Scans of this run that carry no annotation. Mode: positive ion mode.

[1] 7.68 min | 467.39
95.0861 -- 999
109.1017 -- 781
121.1016 -- 631
107.0861 -- 519
123.1172 -- 479
147.1171 -- 479
69.0706 -- 468
81.0706 -- 457
135.1171 -- 454
133.1016 -- 375
119.0861 -- 353
161.1327 -- 339
149.1328 -- 319
173.1327 -- 306
159.1172 -- 302
83.0862 -- 301
93.0705 -- 277
145.1014 -- 268
175.1486 -- 244
163.1485 -- 220
105.0704 -- 220
187.1490 -- 196

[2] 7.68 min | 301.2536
301.2536 -- 999
149.0967 -- 630
137.0967 -- 573
95.0863 -- 558
111.0812 -- 430
163.1124 -- 419
109.1019 -- 393
119.0862 -- 354
133.1019 -- 286
81.0707 -- 276
203.1804 -- 260
147.1174 -- 258
201.1643 -- 242
121.1019 -- 221
107.0863 -- 214
135.1175 -- 188
161.1331 -- 181
205.1593 -- 170
159.1173 -- 159
123.1176 -- 157
191.1439 -- 151
187.1486 -- 147

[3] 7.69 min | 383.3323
95.0863 -- 999
109.1019 -- 738
111.0812 -- 701
107.0863 -- 477
121.1018 -- 425
81.0707 -- 411
119.0862 -- 393
133.1017 -- 364
147.1175 -- 356
123.1174 -- 343
165.1281 -- 334
135.1173 -- 317
383.3330 -- 315
123.0811 -- 289
93.0706 -- 280
161.1330 -- 264
137.0967 -- 242
149.1332 -- 233
159.1174 -- 225
175.1487 -- 213
69.0708 -- 213
64.0268 -- 209

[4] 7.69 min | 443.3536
95.0863 -- 999
109.1019 -- 810
107.0862 -- 592
121.1018 -- 489
111.0812 -- 424
81.0707 -- 392
147.1173 -- 381
165.1280 -- 355
119.0862 -- 348
133.1017 -- 338
135.1174 -- 338
123.1175 -- 313
161.1329 -- 302
149.1332 -- 283
149.0965 -- 267
93.0707 -- 265
69.0709 -- 232
137.0968 -- 230
105.0707 -- 204
85.0657 -- 193
179.1435 -- 188
159.1173 -- 165

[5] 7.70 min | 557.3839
467.3129 -- 999
63.9910 -- 163
468.3164 -- 139
383.2535 -- 79
121.0623 -- 47
465.3325 -- 42
481.3296 -- 42
507.3404 -- 38

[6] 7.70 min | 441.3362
399.3256 -- 999
95.0859 -- 761
109.1014 -- 701
381.3146 -- 671
107.0858 -- 567
121.1012 -- 522
81.0704 -- 463
147.1168 -- 426
133.1011 -- 413
119.0856 -- 405
123.1169 -- 382
135.1167 -- 381
161.1322 -- 361
149.1325 -- 337
105.0702 -- 336
93.0703 -- 331
145.1012 -- 328
173.1321 -- 327
159.1167 -- 285
175.1481 -- 257
69.0702 -- 256
423.3238 -- 241

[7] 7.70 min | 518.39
95.0868 -- 999
107.0869 -- 841
121.1026 -- 827
149.1338 -- 618
81.0712 -- 600
93.0713 -- 594
109.1025 -- 593
119.0871 -- 502
135.1181 -- 473
147.1184 -- 433
133.1027 -- 402
69.0713 -- 382
161.1339 -- 374
123.1183 -- 342
63.9992 -- 338
145.1026 -- 249
79.0556 -- 243
105.0713 -- 240
175.1493 -- 240
159.1184 -- 232
64.0029 -- 211
173.1343 -- 205

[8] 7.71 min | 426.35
95.0869 -- 999
109.1025 -- 782
107.0869 -- 657
121.1025 -- 654
81.0712 -- 575
119.0869 -- 491
69.0712 -- 448
133.1026 -- 417
161.1340 -- 401
135.1182 -- 394
147.1183 -- 393
123.1182 -- 352
159.1183 -- 342
93.0712 -- 336
149.1339 -- 334
175.1497 -- 309
173.1341 -- 283
105.0712 -- 275
145.1026 -- 272
83.0868 -- 245
187.1499 -- 231
201.1657 -- 220

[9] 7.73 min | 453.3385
435.3275 -- 999
453.3380 -- 565
95.0864 -- 559
203.1802 -- 425
297.1864 -- 420
109.1019 -- 403
191.1802 -- 364
119.0862 -- 361
133.1020 -- 335
231.1389 -- 312
107.0862 -- 304
121.1018 -- 290
340.2774 -- 287
135.1175 -- 281
436.3309 -- 242
64.0808 -- 231
147.1179 -- 219
137.1330 -- 187
81.0706 -- 183
231.1745 -- 180
69.0706 -- 173
179.1072 -- 165

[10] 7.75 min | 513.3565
453.3350 -- 999
513.3561 -- 275
454.3380 -- 178
109.1016 -- 24

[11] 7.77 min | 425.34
109.1018 -- 999
95.0862 -- 774
121.1017 -- 529
107.0862 -- 473
81.0707 -- 421
135.1172 -- 361
133.1017 -- 338
147.1172 -- 325
123.1173 -- 298
119.0860 -- 290
110.1051 -- 279
69.0707 -- 278
161.1330 -- 258
93.0705 -- 246
63.9956 -- 237
149.1329 -- 232
83.0863 -- 204
159.1172 -- 180
137.1329 -- 180
67.0550 -- 174
163.1487 -- 165
175.1491 -- 159

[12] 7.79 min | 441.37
95.0862 -- 999
109.1018 -- 935
107.0862 -- 670
121.1016 -- 612
81.0706 -- 544
135.1172 -- 468
133.1016 -- 462
93.0705 -- 420
147.1171 -- 403
119.0861 -- 393
161.1328 -- 329
159.1171 -- 311
123.1173 -- 306
149.1328 -- 305
145.1016 -- 274
189.1642 -- 273
173.1329 -- 269
105.0705 -- 252
69.0707 -- 238
203.1800 -- 229
175.1487 -- 221
201.1643 -- 200

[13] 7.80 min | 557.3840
121.0629 -- 999
180.0760 -- 915
383.2568 -- 770
397.2723 -- 566
369.2411 -- 248
137.0578 -- 217
256.1799 -- 204
384.2630 -- 162
441.3008 -- 123
93.0317 -- 103
123.0423 -- 101
193.0839 -- 93
131.0472 -- 91
259.1311 -- 86
398.2751 -- 82
411.2868 -- 79
499.3410 -- 78
269.1873 -- 70
297.2191 -- 68
80.0238 -- 58
284.2114 -- 36
481.3315 -- 29

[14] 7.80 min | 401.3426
95.0862 -- 999
109.1017 -- 865
107.0861 -- 659
81.0706 -- 588
161.1329 -- 551
121.1017 -- 540
99.0811 -- 473
119.0860 -- 450
135.1172 -- 404
123.1173 -- 400
93.0706 -- 372
133.1016 -- 337
105.0705 -- 335
149.1330 -- 309
85.0655 -- 240
147.1172 -- 240
69.0707 -- 238
163.1484 -- 232
111.0810 -- 232
173.1330 -- 198
67.0550 -- 171
83.0863 -- 170

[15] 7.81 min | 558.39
121.0629 -- 999
180.0761 -- 782
383.2564 -- 638
397.2721 -- 566
384.2605 -- 321
137.0576 -- 220
398.2762 -- 202
369.2401 -- 200
256.1807 -- 169
93.0318 -- 169
123.0420 -- 110
122.0662 -- 109
63.9234 -- 103
63.9272 -- 103
181.0793 -- 101
441.2988 -- 96
131.0471 -- 96
411.2858 -- 92
193.0837 -- 91
269.1882 -- 73
499.3381 -- 63
385.2666 -- 60

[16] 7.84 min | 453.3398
95.0868 -- 999
121.1024 -- 993
109.1025 -- 817
107.0868 -- 630
119.0868 -- 622
63.9846 -- 578
133.1022 -- 453
203.1807 -- 447
69.0711 -- 413
135.1181 -- 390
81.0711 -- 360
161.1341 -- 312
435.3335 -- 310
93.0709 -- 300
453.3453 -- 299
147.1181 -- 279
123.1184 -- 277
191.1806 -- 266
159.1182 -- 246
189.1651 -- 243
83.0867 -- 223
177.1653 -- 210

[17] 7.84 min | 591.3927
307.1907 -- 999
165.0902 -- 419
449.2915 -- 297
64.0626 -- 120
308.1950 -- 83
450.2935 -- 38

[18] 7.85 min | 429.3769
109.1025 -- 999
163.1496 -- 810
95.0868 -- 795
133.1024 -- 690
149.1339 -- 611
107.0868 -- 546
121.1025 -- 503
147.1182 -- 469
123.1181 -- 437
135.1181 -- 430
99.0817 -- 417
81.0711 -- 400
189.1653 -- 391
161.1339 -- 355
69.0712 -- 324
85.0661 -- 313
97.0661 -- 281
119.0869 -- 261
175.1498 -- 256
93.0712 -- 236
109.0661 -- 230
311.2973 -- 217

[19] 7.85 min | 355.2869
57.0711 -- 999
71.0867 -- 748
95.0867 -- 545
85.1023 -- 492
81.0710 -- 333
83.0867 -- 277
109.1022 -- 244
69.0711 -- 197
67.0553 -- 184
97.1023 -- 129
55.0554 -- 108
64.0316 -- 102
123.1179 -- 97
355.2849 -- 66
137.1334 -- 39
64.0278 -- 21

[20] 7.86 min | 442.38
109.1024 -- 999
95.0867 -- 896
149.1337 -- 809
121.1024 -- 740
133.1023 -- 725
135.1180 -- 702
107.0868 -- 662
147.1181 -- 549
161.1338 -- 536
119.0868 -- 533
123.1181 -- 473
203.1812 -- 453
217.1968 -- 390
81.0711 -- 380
163.1494 -- 346
189.1653 -- 329
175.1494 -- 314
93.0711 -- 304
159.1183 -- 277
137.1337 -- 257
187.1496 -- 252
69.0710 -- 250

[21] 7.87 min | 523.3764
463.3543 -- 999
523.3772 -- 521
464.3571 -- 202
64.0088 -- 84
64.0051 -- 39
367.2444 -- 35

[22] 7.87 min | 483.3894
95.0869 -- 999
109.1026 -- 731
97.1025 -- 675
107.0870 -- 624
81.0712 -- 607
121.1025 -- 588
69.0712 -- 438
125.0973 -- 429
83.0868 -- 409
135.1181 -- 409
133.1027 -- 403
123.1181 -- 392
57.0712 -- 384
147.1183 -- 368
55.0555 -- 319
119.0868 -- 316
149.1339 -- 312
161.1340 -- 288
71.0868 -- 274
67.0555 -- 268
173.1342 -- 257
64.0716 -- 249

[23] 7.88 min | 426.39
95.0868 -- 999
109.1025 -- 863
121.1025 -- 547
81.0712 -- 464
107.0869 -- 428
135.1181 -- 415
123.1181 -- 361
149.1339 -- 347
137.1338 -- 327
69.0712 -- 276
163.1497 -- 268
147.1182 -- 245
133.1025 -- 243
119.0869 -- 232
161.1340 -- 231
93.0712 -- 204
191.1814 -- 198
83.0868 -- 185
189.1656 -- 180
203.1813 -- 169
177.1653 -- 155
97.1025 -- 136

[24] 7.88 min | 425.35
95.0870 -- 999
109.1026 -- 933
121.1026 -- 516
123.1183 -- 446
107.0870 -- 442
135.1183 -- 439
81.0713 -- 437
149.1341 -- 363
137.1339 -- 327
163.1497 -- 323
133.1026 -- 302
69.0712 -- 252
147.1184 -- 251
119.0869 -- 240
161.1342 -- 209
177.1655 -- 205
189.1658 -- 201
191.1813 -- 196
203.1816 -- 191
93.0713 -- 179
83.0869 -- 174
179.1450 -- 172

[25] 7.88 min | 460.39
95.0869 -- 999
109.1026 -- 844
107.0870 -- 681
81.0713 -- 612
121.1027 -- 563
93.0713 -- 478
119.0870 -- 468
99.0819 -- 413
133.1026 -- 364
135.1183 -- 358
105.0714 -- 331
123.1184 -- 330
147.1184 -- 313
69.0712 -- 281
67.0556 -- 255
161.1343 -- 234
85.0662 -- 218
55.0556 -- 194
125.0977 -- 194
83.0869 -- 162
159.1184 -- 151
153.1290 -- 150

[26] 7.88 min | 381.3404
95.0869 -- 999
81.0713 -- 916
57.0712 -- 729
69.0712 -- 719
83.0869 -- 662
67.0556 -- 556
71.0869 -- 531
109.1026 -- 521
97.1026 -- 475
121.1026 -- 471
135.1183 -- 406
55.0555 -- 348
93.0713 -- 341
107.0870 -- 340
85.1026 -- 288
149.1339 -- 223
97.0663 -- 192
123.1182 -- 168
79.0556 -- 150
111.1182 -- 124
163.1498 -- 122
111.0817 -- 120

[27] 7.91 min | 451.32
98.9851 -- 999
199.0376 -- 863
83.0501 -- 405
71.0501 -- 278
101.0606 -- 89
151.0162 -- 83
55.0552 -- 47
169.0268 -- 35
451.3220 -- 30
63.9678 -- 29
200.0411 -- 26
57.0709 -- 23
137.0967 -- 21
71.0865 -- 20

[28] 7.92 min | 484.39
69.0710 -- 999
109.1023 -- 584
95.0867 -- 541
123.1179 -- 288
121.1023 -- 283
81.0710 -- 275
83.0867 -- 260
111.1180 -- 250
107.0867 -- 246
147.1179 -- 235
135.1179 -- 233
245.1918 -- 230
133.1022 -- 227
161.1337 -- 226
119.0867 -- 219
159.1180 -- 187
187.1496 -- 178
173.1338 -- 175
149.1337 -- 171
189.1652 -- 158
311.2393 -- 144
201.1654 -- 143

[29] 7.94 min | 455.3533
95.0862 -- 999
455.3534 -- 599
437.3423 -- 424
63.9893 -- 294
233.1541 -- 285
109.1018 -- 235
159.0658 -- 191
121.1015 -- 185
81.0707 -- 158
419.3307 -- 149
123.1172 -- 122
67.0550 -- 114
83.0862 -- 114
231.1750 -- 106
107.0861 -- 106
189.1643 -- 105
438.3443 -- 104
167.1438 -- 102
343.2643 -- 98
147.1170 -- 96
217.1591 -- 96
69.0704 -- 90

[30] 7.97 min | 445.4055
109.1018 -- 999
95.0862 -- 875
123.1174 -- 551
121.1017 -- 495
81.0706 -- 488
149.1329 -- 435
135.1173 -- 413
107.0862 -- 412
99.0811 -- 352
69.0708 -- 252
163.1486 -- 222
97.1019 -- 196
93.0705 -- 184
83.0862 -- 175
205.1955 -- 170
147.1172 -- 147
179.1436 -- 145
137.1330 -- 143
161.1333 -- 142
125.0968 -- 139
133.1013 -- 124
85.0657 -- 110

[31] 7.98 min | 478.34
478.3412 -- 999
153.0556 -- 13
95.0868 -- 8
109.1025 -- 7
107.0868 -- 6

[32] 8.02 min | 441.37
95.0872 -- 999
109.1029 -- 981
135.1186 -- 886
149.1345 -- 815
121.1029 -- 789
133.1030 -- 676
147.1187 -- 660
107.0873 -- 648
119.0872 -- 584
161.1344 -- 531
123.1186 -- 517
203.1820 -- 487
81.0714 -- 475
189.1662 -- 432
217.1980 -- 371
159.1189 -- 360
137.1343 -- 335
163.1504 -- 327
63.8893 -- 325
69.0714 -- 306
175.1506 -- 301
93.0715 -- 284

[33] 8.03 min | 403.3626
95.0872 -- 999
109.1030 -- 821
149.1345 -- 649
107.0873 -- 639
135.1187 -- 600
111.0823 -- 592
81.0715 -- 564
121.1030 -- 550
123.1187 -- 458
163.1505 -- 303
93.0716 -- 293
69.0714 -- 275
83.0872 -- 237
71.0507 -- 207
119.0874 -- 195
85.0664 -- 180
97.1030 -- 174
205.1978 -- 166
55.0557 -- 165
133.1029 -- 160
147.1187 -- 154
67.0557 -- 150

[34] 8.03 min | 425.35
425.3439 -- 999
95.0872 -- 887
109.1029 -- 877
121.1030 -- 580
107.0873 -- 567
81.0715 -- 534
135.1187 -- 492
149.1345 -- 435
123.1187 -- 422
147.1188 -- 360
133.1031 -- 349
69.0714 -- 339
163.1501 -- 282
93.0715 -- 265
119.0872 -- 264
161.1344 -- 256
189.1662 -- 196
191.1821 -- 191
203.1824 -- 172
175.1505 -- 170
83.0872 -- 168
159.1193 -- 160

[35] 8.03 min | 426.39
95.0873 -- 999
109.1031 -- 978
81.0716 -- 544
107.0874 -- 537
121.1031 -- 515
135.1189 -- 432
123.1188 -- 414
149.1348 -- 397
69.0715 -- 381
133.1032 -- 332
163.1503 -- 298
147.1189 -- 287
161.1347 -- 253
93.0717 -- 240
119.0876 -- 231
83.0872 -- 230
203.1828 -- 201
189.1664 -- 194
191.1823 -- 179
177.1664 -- 164
159.1192 -- 163
137.1344 -- 157

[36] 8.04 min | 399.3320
181.1248 -- 999
95.0873 -- 755
109.1031 -- 729
81.0716 -- 725
135.1188 -- 571
163.1141 -- 485
179.1093 -- 433
121.1030 -- 414
107.0874 -- 405
123.1188 -- 390
135.0824 -- 367
69.0714 -- 362
149.1346 -- 308
381.3199 -- 255
180.1171 -- 253
85.0665 -- 251
83.0873 -- 250
151.1142 -- 247
163.1507 -- 211
93.0716 -- 196
137.1345 -- 189
133.1031 -- 165

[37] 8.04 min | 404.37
95.0872 -- 999
109.1029 -- 869
121.1030 -- 598
149.1345 -- 596
107.0873 -- 591
135.1187 -- 572
111.0822 -- 553
81.0715 -- 548
123.1186 -- 547
93.0716 -- 305
163.1502 -- 305
69.0714 -- 254
83.0871 -- 226
119.0873 -- 216
133.1031 -- 184
55.0557 -- 180
147.1188 -- 174
71.0507 -- 173
85.0665 -- 172
205.1978 -- 159
97.1029 -- 151
67.0558 -- 150

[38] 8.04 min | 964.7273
89.0614 -- 999
71.0871 -- 276
133.0878 -- 218
85.1028 -- 191
87.0457 -- 179
73.0664 -- 120
117.0928 -- 57
69.0715 -- 43
97.1028 -- 40
83.0872 -- 37
177.1140 -- 33
73.0301 -- 20
131.0724 -- 20

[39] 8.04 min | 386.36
95.0872 -- 999
109.1029 -- 864
111.0822 -- 706
81.0715 -- 617
123.1186 -- 561
121.1030 -- 530
149.1345 -- 511
107.0873 -- 486
135.1187 -- 436
165.1297 -- 413
69.0714 -- 305
93.0715 -- 305
85.0664 -- 224
163.1502 -- 220
83.0872 -- 220
119.0873 -- 215
133.1031 -- 201
67.0558 -- 200
179.1455 -- 188
147.1188 -- 182
161.1345 -- 176
71.0507 -- 161

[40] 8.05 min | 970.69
970.6830 -- 999
969.6798 -- 995

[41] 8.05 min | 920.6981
89.0611 -- 999
71.0869 -- 271
133.0874 -- 225
85.1026 -- 194
87.0455 -- 151
73.0662 -- 97
117.0926 -- 61
97.1027 -- 51
83.0870 -- 48
69.0713 -- 44
177.1139 -- 25
73.0298 -- 24

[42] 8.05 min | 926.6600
926.6569 -- 999
925.6533 -- 987

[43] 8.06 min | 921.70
89.0608 -- 999
71.0866 -- 289
133.0869 -- 210
85.1022 -- 182
87.0451 -- 142
73.0659 -- 105
117.0920 -- 55
69.0710 -- 48
90.0641 -- 47
97.1022 -- 45
83.0866 -- 43
177.1131 -- 26
73.0295 -- 20

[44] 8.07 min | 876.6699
89.0608 -- 999
71.0866 -- 283
133.0868 -- 232
85.1022 -- 206
87.0451 -- 147
73.0659 -- 115
117.0920 -- 58
97.1021 -- 52
83.0865 -- 45
69.0710 -- 45
177.1133 -- 37
311.2963 -- 34
90.0640 -- 22

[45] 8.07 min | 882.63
882.6252 -- 999
63.9647 -- 21

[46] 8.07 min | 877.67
89.0609 -- 999
71.0867 -- 309
133.0871 -- 233
85.1024 -- 188
87.0453 -- 136
73.0660 -- 104
90.0641 -- 62
117.0921 -- 60
97.1025 -- 53
69.0711 -- 46
83.0867 -- 44
63.9252 -- 43
311.2966 -- 30
177.1136 -- 26
111.1180 -- 22

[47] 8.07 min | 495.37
495.3688 -- 999
89.0608 -- 219
57.0709 -- 70
133.0871 -- 52
71.0865 -- 51
85.1028 -- 48
130.0504 -- 46
121.1025 -- 42
84.0454 -- 39
230.1496 -- 39
149.1343 -- 38
455.1981 -- 36
260.0800 -- 34
69.0708 -- 33
60.0051 -- 32
174.9427 -- 31

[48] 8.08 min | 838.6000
837.5936 -- 999
838.5972 -- 896

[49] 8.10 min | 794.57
794.5712 -- 999
64.1532 -- 27

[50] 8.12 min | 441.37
109.1017 -- 999
95.0862 -- 718
135.1172 -- 524
107.0861 -- 507
121.1016 -- 473
133.1016 -- 391
81.0706 -- 388
123.1172 -- 352
147.1172 -- 319
99.0810 -- 307
119.0859 -- 303
159.1171 -- 267
69.0706 -- 249
93.0705 -- 246
161.1329 -- 230
175.1487 -- 229
145.1013 -- 225
149.1328 -- 210
173.1329 -- 202
201.1645 -- 175
125.0966 -- 164
83.0862 -- 163

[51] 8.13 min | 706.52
705.5143 -- 999
706.5176 -- 923
706.7704 -- 6

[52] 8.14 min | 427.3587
95.0864 -- 999
109.1020 -- 801
149.1332 -- 415
205.1960 -- 400
121.1020 -- 394
147.1175 -- 333
107.0864 -- 307
135.1175 -- 298
123.1176 -- 280
81.0708 -- 258
97.1020 -- 219
69.0709 -- 198
133.1018 -- 196
137.1331 -- 192
175.1490 -- 157
163.1490 -- 144
83.0864 -- 136
93.0707 -- 134
191.1804 -- 128
161.1332 -- 124
55.0552 -- 118
111.1175 -- 116

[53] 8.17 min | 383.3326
95.0863 -- 999
109.1018 -- 653
111.0811 -- 611
107.0862 -- 527
81.0707 -- 521
121.1017 -- 419
165.1279 -- 419
119.0861 -- 410
135.1173 -- 338
147.1173 -- 294
161.1331 -- 261
133.1017 -- 241
105.0706 -- 239
93.0705 -- 235
179.1437 -- 213
123.1173 -- 210
383.3329 -- 196
69.0708 -- 169
149.1328 -- 167
137.0966 -- 164
67.0551 -- 160
85.0654 -- 158

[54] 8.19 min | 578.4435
95.0863 -- 999
109.1019 -- 845
107.0863 -- 794
81.0707 -- 752
121.1018 -- 657
133.1018 -- 535
135.1173 -- 508
147.1176 -- 480
119.0863 -- 455
123.1174 -- 405
93.0706 -- 385
69.0708 -- 373
105.0706 -- 371
149.1329 -- 365
161.1329 -- 299
159.1172 -- 273
67.0552 -- 220
57.0708 -- 217
55.0552 -- 204
163.1492 -- 199
175.1491 -- 198
97.1021 -- 196

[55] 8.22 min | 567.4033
507.3815 -- 999
567.4031 -- 327
508.3854 -- 182
89.0582 -- 114
506.3688 -- 36
133.0836 -- 35
89.0644 -- 35
71.0843 -- 28
311.2926 -- 28
183.0602 -- 24
85.0997 -- 23
57.0691 -- 23
57.0723 -- 22

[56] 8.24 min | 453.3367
453.3369 -- 999
95.0860 -- 935
435.3260 -- 894
121.1015 -- 659
109.1016 -- 605
203.1432 -- 583
189.1277 -- 573
69.0706 -- 528
81.0705 -- 500
149.0965 -- 462
175.1480 -- 455
135.1170 -- 445
107.0860 -- 440
161.1328 -- 412
133.1014 -- 394
147.1171 -- 392
175.1118 -- 369
119.0859 -- 359
201.1277 -- 354
173.1326 -- 353
229.1227 -- 351
297.1848 -- 325

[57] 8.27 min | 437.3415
437.3410 -- 999
95.0860 -- 540
419.3302 -- 401
109.1015 -- 296
121.1013 -- 247
159.1167 -- 236
133.1010 -- 207
213.1268 -- 188
185.1331 -- 184
81.0704 -- 165
123.1172 -- 162
89.0601 -- 153
191.1433 -- 144
191.1798 -- 143
57.0707 -- 142
147.1168 -- 138
107.0857 -- 137
175.1119 -- 136
173.1325 -- 132
69.0705 -- 132
175.1485 -- 129
135.1167 -- 128

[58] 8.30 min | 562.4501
95.0871 -- 999
109.1027 -- 768
149.1342 -- 764
121.1028 -- 740
135.1184 -- 729
107.0871 -- 635
203.1820 -- 582
161.1341 -- 538
137.1342 -- 530
81.0714 -- 503
191.1818 -- 481
217.1978 -- 467
123.1183 -- 460
133.1029 -- 415
175.1506 -- 391
147.1185 -- 375
189.1660 -- 359
119.0872 -- 327
407.3730 -- 318
201.1666 -- 307
163.1500 -- 292
177.1661 -- 284

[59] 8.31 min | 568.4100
507.3871 -- 999
568.4122 -- 916
89.0612 -- 765
508.3903 -- 738
83.0118 -- 371
57.0713 -- 276
71.0868 -- 228
133.0874 -- 184
85.1026 -- 172
95.0868 -- 133
109.1027 -- 119
509.3963 -- 114
81.0712 -- 110
119.0875 -- 103
312.3032 -- 91
83.0870 -- 59
121.1032 -- 59
107.0871 -- 57
163.0771 -- 54
149.1344 -- 52
133.1030 -- 50
69.0713 -- 47

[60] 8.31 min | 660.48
660.4815 -- 999
375.2026 -- 39

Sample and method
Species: Euphorbiaceae
Instrument: Q-Exactive Plus
Preparation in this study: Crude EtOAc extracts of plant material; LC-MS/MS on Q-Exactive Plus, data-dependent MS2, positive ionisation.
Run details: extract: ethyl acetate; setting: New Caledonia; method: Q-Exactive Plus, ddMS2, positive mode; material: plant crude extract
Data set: New Caledonian Euphorbiaceae part2
MassIVE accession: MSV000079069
